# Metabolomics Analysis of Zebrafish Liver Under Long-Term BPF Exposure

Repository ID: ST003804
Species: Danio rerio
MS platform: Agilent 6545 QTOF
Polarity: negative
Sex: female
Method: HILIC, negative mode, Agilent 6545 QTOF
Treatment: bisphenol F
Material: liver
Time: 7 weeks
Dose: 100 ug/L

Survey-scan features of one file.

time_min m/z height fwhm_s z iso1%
5.65 201.0 3.7e2 19 - -
5.65 158.0 3.2e2 6 - -
5.65 101.1 3.0e2 7 - -
5.67 130.0 3.9e2 14 - -
5.69 87.0 3.0e2 9 - -
5.70 239.1 2.9e2 6 - -
5.75 293.2 3.4e2 21 - -
5.77 229.0 3.2e2 5 - -
5.79 311.2 2.9e2 8 - -
5.80 157.1 3.5e2 12 - -
5.80 105.9 3.3e2 49 - -
5.80 141.0 2.7e2 12 - -
5.82 169.1 3.0e2 16 - -
5.84 353.1 2.9e2 12 - -
5.89 191.1 3.5e2 7 - -
5.89 345.1 3.4e2 9 - -
5.95 341.1 3.4e2 4 - -
5.99 347.1 4.0e2 6 - -
6.05 630.1 3.5e2 6 - -
6.13 157.1 2.8e2 16 - -
6.15 999.1 3.9e2 9 - -
6.17 381.1 3.7e2 4 - -
6.27 165.0 3.0e2 10 - -
6.30 101.0 3.9e2 16 - -
6.33 309.1 4.2e2 5 - -
6.33 293.2 3.0e2 20 - -
6.37 187.0 3.8e2 7 - -
6.38 560.9 3.5e2 30 - -
6.42 143.1 4.1e2 81 - -
6.42 365.1 4.0e2 8 - -
6.55 143.1 3.7e2 31 - -
6.57 286.1 3.9e2 6 - -
6.58 171.0 2.7e2 7 - -
6.62 324.1 4.1e2 4 - -
6.65 157.1 3.3e2 9 - -
6.73 635.1 3.3e2 6 - -
6.73 648.2 2.8e2 8 - -
6.81 560.9 3.2e2 30 - -
6.83 261.1 3.4e2 5 - -
6.88 234.1 3.7e2 5 - -
